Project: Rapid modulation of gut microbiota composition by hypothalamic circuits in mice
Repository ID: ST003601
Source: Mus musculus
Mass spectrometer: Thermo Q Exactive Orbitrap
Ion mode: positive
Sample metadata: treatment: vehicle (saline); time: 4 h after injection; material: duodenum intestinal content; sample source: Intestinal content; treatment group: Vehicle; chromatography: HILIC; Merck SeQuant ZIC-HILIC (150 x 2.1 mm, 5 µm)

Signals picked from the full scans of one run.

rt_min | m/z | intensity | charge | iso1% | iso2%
4.63 | 788.3728 | 8.9e4 | - | - | -
4.63 | 432.2799 | 8.9e4 | - | - | -
4.63 | 178.1225 | 8.1e4 | - | - | -
4.63 | 195.1491 | 7.7e4 | - | - | -
4.63 | 238.1432 | 5.8e4 | - | - | -
4.63 | 60.0433 | 4.0e4 | - | - | -
4.63 | 83.0451 | 3.8e4 | - | - | -
4.68 | 652.3371 | 1.2e6 | 1 | 35 | -
4.68 | 160.1695 | 1.0e6 | - | - | -
4.68 | 766.5589 | 7.3e5 | 1 | 50 | -
4.68 | 430.3674 | 6.3e5 | 1 | 29 | -
4.68 | 83.0577 | 6.0e5 | - | - | -
4.68 | 166.0862 | 5.8e5 | - | - | -
4.68 | 190.1337 | 5.0e5 | - | - | -
4.68 | 272.0999 | 3.8e5 | - | - | -
4.68 | 67.0418 | 3.6e5 | - | - | -
4.68 | 300.2891 | 1.7e5 | - | - | -
4.68 | 387.2231 | 1.6e5 | - | - | -
4.68 | 174.1488 | 1.2e5 | - | - | -
4.68 | 123.0853 | 1.0e5 | - | - | -
4.68 | 347.1344 | 1.0e5 | - | - | -
4.68 | 129.1021 | 9.1e4 | - | - | -
4.68 | 577.5166 | 6.7e4 | - | - | -
4.68 | 131.1179 | 6.2e4 | - | - | -
4.68 | 97.0760 | 5.8e4 | - | - | -
4.74 | 182.1539 | 9.1e5 | 1 | 12 | -
4.74 | 183.0915 | 4.8e5 | - | - | -
4.74 | 150.1276 | 3.8e5 | - | - | -
4.74 | 428.3516 | 1.5e5 | - | - | -
4.74 | 330.2997 | 1.3e5 | - | - | -
4.74 | 115.1229 | 1.1e5 | - | - | -
4.74 | 148.0359 | 1.0e5 | - | - | -
4.74 | 177.1385 | 8.6e4 | - | - | -
4.74 | 458.3625 | 8.3e4 | - | - | -
4.74 | 139.0865 | 7.9e4 | - | - | -
4.74 | 460.3776 | 7.9e4 | - | - | -
4.74 | 432.2083 | 7.0e4 | - | - | -
4.74 | 145.1085 | 5.6e4 | - | - | -
4.74 | 276.1008 | 5.6e4 | - | - | -
4.74 | 123.0996 | 4.9e4 | - | - | -
4.74 | 176.1137 | 4.6e4 | - | - | -
4.74 | 68.0496 | 4.3e4 | - | - | -
4.74 | 226.1646 | 4.3e4 | - | - | -
4.79 | 446.3988 | 1.2e6 | 1 | 30 | -
4.79 | 74.0964 | 1.0e6 | - | - | -
4.79 | 138.1277 | 8.1e5 | 1 | 12 | -
4.79 | 88.0757 | 4.2e5 | - | - | -
4.79 | 180.1381 | 3.2e5 | - | - | -
4.79 | 173.1072 | 2.9e5 | - | - | -
4.79 | 252.0863 | 1.3e5 | - | - | -
4.79 | 369.2129 | 1.2e5 | - | - | -
4.79 | 200.1069 | 1.1e5 | - | - | -
4.79 | 267.0972 | 1.1e5 | - | - | -
4.79 | 416.3518 | 7.5e4 | - | - | -
4.79 | 513.2662 | 6.9e4 | - | - | -
4.79 | 144.1747 | 6.1e4 | - | - | -
4.79 | 589.3514 | 5.3e4 | - | - | -
4.79 | 301.1390 | 5.2e4 | - | - | -
4.79 | 201.1233 | 4.2e4 | - | - | -
4.84 | 172.0603 | 7.3e5 | - | - | -
4.84 | 340.1247 | 7.1e5 | - | - | -
4.84 | 171.0763 | 3.5e5 | - | - | -
4.84 | 129.0658 | 2.7e5 | - | - | -
4.84 | 84.0443 | 1.7e5 | - | - | -
4.84 | 211.0687 | 1.6e5 | - | - | -
4.84 | 284.0795 | 1.5e5 | - | - | -
4.84 | 520.2724 | 1.4e5 | - | - | -
4.84 | 272.1237 | 1.4e5 | - | - | -
4.84 | 151.1229 | 1.4e5 | - | - | -
4.84 | 143.0814 | 1.2e5 | - | - | -
4.84 | 273.1228 | 1.2e5 | - | - | -
4.84 | 147.0765 | 1.2e5 | - | - | -
4.84 | 285.1440 | 1.0e5 | - | - | -
4.84 | 308.0972 | 1.0e5 | - | - | -
4.84 | 430.2293 | 9.3e4 | - | - | -
4.84 | 419.2131 | 9.1e4 | - | - | -
4.84 | 182.0811 | 8.8e4 | - | - | -
4.84 | 388.3051 | 7.6e4 | - | - | -
4.84 | 226.1071 | 7.3e4 | - | - | -
4.84 | 190.0839 | 7.1e4 | - | - | -
4.84 | 128.0818 | 7.0e4 | - | - | -
4.84 | 526.2647 | 6.8e4 | - | - | -
4.84 | 331.0956 | 5.4e4 | - | - | -
4.84 | 95.0572 | 5.1e4 | - | - | -
4.84 | 116.1069 | 4.2e4 | - | - | -
4.90 | 118.0862 | 1.5e6 | - | - | -
4.90 | 150.0384 | 1.2e6 | 1 | 4 | -
4.90 | 168.0654 | 1.0e6 | 1 | 8 | -
4.90 | 220.1000 | 6.5e5 | 1 | 10 | -
4.90 | 160.1331 | 6.3e5 | 1 | 8 | -
4.90 | 390.3209 | 4.0e5 | 1 | 29 | -
4.90 | 150.0549 | 2.8e5 | - | - | -
4.90 | 361.1711 | 2.1e5 | - | - | -
4.90 | 291.1005 | 2.1e5 | - | - | -
4.90 | 503.2452 | 1.9e5 | - | - | -
4.90 | 149.0422 | 1.7e5 | - | - | -
4.90 | 334.1603 | 1.7e5 | - | - | -
4.90 | 187.1076 | 1.7e5 | - | - | -
4.90 | 184.0604 | 1.6e5 | - | - | -
4.90 | 141.1134 | 1.5e5 | - | - | -
